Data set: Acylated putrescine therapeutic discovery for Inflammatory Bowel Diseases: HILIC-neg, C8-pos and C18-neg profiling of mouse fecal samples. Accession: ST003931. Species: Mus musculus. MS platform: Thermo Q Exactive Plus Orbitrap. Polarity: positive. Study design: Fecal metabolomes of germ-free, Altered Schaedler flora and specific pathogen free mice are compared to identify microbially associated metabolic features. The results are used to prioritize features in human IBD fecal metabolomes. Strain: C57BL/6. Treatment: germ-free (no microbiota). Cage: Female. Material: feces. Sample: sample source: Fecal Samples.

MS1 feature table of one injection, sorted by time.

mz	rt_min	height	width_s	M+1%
596.416	4.57	8.1e5	4	36
637.431	4.57	5.7e5	5	79
696.417	4.57	3.4e5	3	37
237.075	4.58	1.2e6	53	-
238.067	4.58	5.4e5	52	-
577.374	4.58	3.8e5	4	30
701.372	4.58	3.3e5	4	40
766.532	4.58	3.3e5	4	48
390.321	4.58	2.6e5	4	-
616.444	4.58	2.3e5	6	-
330.300	4.60	6.8e5	4	21
482.325	4.61	6.7e5	4	27
660.942	4.61	5.8e5	5	66
309.240	4.62	3.5e5	7	20
652.455	4.62	4.0e5	5	76
609.433	4.62	2.6e5	5	43
630.442	4.63	7.3e5	6	27
422.324	4.63	3.4e5	9	-
586.416	4.63	1.3e6	6	-
608.430	4.63	1.1e6	6	-
439.365	4.64	3.0e5	4	25
564.403	4.64	1.3e6	6	66
586.918	4.65	8.1e5	5	10
630.944	4.65	5.1e5	6	-
573.304	4.65	4.2e5	4	24
346.332	4.65	3.9e5	3	-
587.419	4.65	2.8e5	6	-
542.390	4.65	1.2e6	6	63
498.364	4.65	9.9e5	7	57
608.931	4.65	6.9e5	6	-
555.293	4.65	6.7e5	4	35
682.955	4.65	5.5e5	6	40
409.342	4.66	3.8e5	4	26
520.879	4.66	4.4e5	5	36
269.247	4.67	4.9e5	10	23
656.436	4.67	3.6e5	4	51
391.224	4.67	1.0e6	6	29
520.376	4.67	7.2e5	6	-
683.457	4.67	4.8e5	5	21
396.291	4.68	7.3e5	4	-
401.247	4.68	4.8e5	6	33
395.295	4.68	2.2e5	3	-
685.482	4.68	7.0e5	2	40
387.205	4.68	4.2e5	4	-
243.210	4.68	3.8e5	4	23
410.307	4.68	3.3e5	4	-
680.527	4.68	3.3e5	2	43
578.400	4.68	2.8e5	5	32
452.284	4.68	2.6e5	3	30
455.193	4.68	2.5e5	4	-
346.276	4.69	1.3e6	3	20
635.467	4.69	6.6e5	2	32
229.216	4.69	6.5e5	3	19
630.512	4.69	4.5e5	2	33
704.968	4.69	3.8e5	5	70
671.537	4.69	3.3e5	3	42
653.479	4.69	2.7e5	3	42
401.221	4.69	2.5e5	3	-
369.242	4.69	2.5e5	2	-
556.442	4.69	6.7e5	8	-
351.231	4.69	6.3e5	5	21
393.222	4.69	3.6e5	4	23
345.280	4.69	3.1e5	3	-
360.291	4.70	8.8e5	4	22
384.260	4.70	4.0e5	6	-
342.212	4.70	3.8e5	6	-
283.263	4.71	4.9e5	8	18
328.321	4.71	4.5e5	5	23
350.304	4.71	2.7e5	7	-
427.267	4.71	2.2e5	10	-
275.258	4.71	9.8e5	6	18
363.310	4.71	6.0e5	7	26
379.238	4.71	3.6e5	5	32
556.388	4.71	3.5e5	6	-
568.341	4.71	3.1e5	5	-
407.337	4.71	2.5e5	7	-
667.980	4.71	2.4e5	3	-
600.413	4.72	2.8e5	4	-
292.284	4.72	2.2e5	6	-
319.284	4.72	6.6e5	6	-
515.320	4.72	2.5e5	3	-
667.454	4.72	2.4e5	5	82
336.311	4.73	6.6e5	7	21
381.340	4.73	3.4e5	6	-
623.452	4.73	3.2e5	4	-
363.251	4.73	3.1e5	4	-
500.359	4.73	2.5e5	7	-
556.889	4.73	2.3e5	5	43
666.451	4.74	7.3e5	6	68
645.466	4.74	3.4e5	5	58
484.327	4.74	2.5e5	4	-
677.372	4.74	2.2e5	3	-
426.358	4.75	8.7e5	4	27
456.332	4.75	3.8e5	7	33
558.380	4.76	4.0e5	3	-
523.246	4.76	9.2e5	3	27
689.963	4.76	5.9e5	6	-
569.340	4.76	4.2e5	4	33
527.317	4.76	4.1e5	3	-
467.278	4.76	3.0e5	6	32
311.258	4.76	3.7e5	5	30
586.395	4.77	3.9e5	4	44
351.180	4.77	3.0e5	3	-
472.364	4.77	8.0e5	8	30
511.286	4.77	4.1e5	4	-
584.395	4.77	2.4e5	4	-
428.337	4.78	7.8e5	9	28
329.269	4.78	6.6e5	5	22
600.468	4.78	3.1e5	8	40
690.465	4.78	5.5e5	5	49
363.197	4.79	3.7e5	6	-
385.179	4.80	2.7e5	5	21
399.358	4.80	6.0e5	7	21
681.476	4.80	3.0e5	6	84
637.952	4.80	6.3e5	6	15
659.463	4.80	6.0e5	6	80
616.441	4.80	3.2e5	6	-
312.363	4.81	5.5e5	4	23
571.411	4.81	1.2e6	6	-
421.340	4.81	2.6e5	6	-
385.342	4.81	2.2e5	3	27
615.438	4.82	1.2e6	6	62
637.450	4.82	9.4e5	6	29
527.385	4.82	6.0e5	8	64
593.424	4.83	1.3e6	6	68
711.976	4.83	6.3e5	6	78
571.913	4.83	7.5e5	6	39
549.398	4.84	5.6e5	6	-
252.046	4.84	2.8e5	12	-
358.332	4.85	8.5e5	4	24
549.900	4.85	3.5e5	5	35
449.154	4.85	7.9e5	11	23
733.989	4.85	3.3e5	5	34
534.296	4.87	4.2e5	3	28
410.374	4.87	4.2e5	6	22
580.293	4.87	3.3e5	4	-
586.309	4.88	7.5e5	3	33
314.342	4.89	1.2e6	3	21
607.421	4.89	2.5e5	6	-
585.408	4.89	2.5e5	7	-
674.988	4.90	2.7e5	4	-
696.503	4.90	2.5e5	6	74
408.345	4.90	8.6e5	5	28
302.245	4.91	4.8e5	3	-
674.487	4.91	3.5e5	6	-
285.221	4.91	2.7e5	5	-
288.922	4.92	2.6e5	43	-
630.460	4.92	2.4e5	5	46
612.411	4.92	2.3e5	8	40
280.263	4.92	1.4e6	5	22
376.319	4.92	1.2e6	9	-
419.237	4.92	2.3e5	4	28
695.472	4.93	6.5e5	7	66
340.254	4.93	4.0e5	5	-
718.984	4.94	7.1e5	5	71
652.473	4.94	3.0e5	7	66
392.314	4.95	4.5e5	9	-
693.528	4.95	2.4e5	3	-
589.227	4.95	2.4e5	5	-
710.497	4.96	3.3e5	6	-
426.338	4.96	2.4e5	6	-
748.004	4.96	2.3e5	2	-
749.593	4.96	6.0e5	4	26
374.363	4.96	5.5e5	3	32
483.409	4.96	3.8e5	12	-
696.558	4.96	3.6e5	3	50
403.305	4.96	3.1e5	6	-
740.996	4.96	7.5e5	5	-
334.295	4.96	6.6e5	3	19
755.502	4.96	5.1e5	4	44
521.240	4.96	4.2e5	5	35
701.514	4.96	3.4e5	3	-
575.212	4.96	3.4e5	5	41
431.393	4.96	3.1e5	4	-
223.064	4.96	3.0e5	3	-
737.583	4.96	2.7e5	3	-
689.487	4.96	2.6e5	3	-
623.949	4.96	2.6e5	3	-
384.347	4.96	2.5e5	6	-
413.305	4.96	2.3e5	3	-
245.752	4.96	2.3e5	4	-
425.287	4.96	2.3e5	5	-
265.252	4.97	1.1e6	4	19
445.253	4.97	9.4e5	5	34
453.253	4.97	7.6e5	4	35
416.318	4.97	6.3e5	4	27
381.281	4.97	5.1e5	5	-
273.206	4.97	3.4e5	3	-
462.244	4.97	2.6e5	5	-
285.206	4.97	2.4e5	3	-
299.222	4.97	2.4e5	3	-
507.224	4.97	8.3e5	5	28
504.316	4.97	8.2e5	5	34
259.191	4.97	2.5e5	5	-
732.512	4.97	2.3e5	3	-
243.159	4.97	2.2e5	3	-
748.590	4.98	1.2e6	4	-
430.389	4.98	1.1e6	3	-
411.327	4.98	8.1e5	6	-
793.513	4.98	4.3e5	3	51
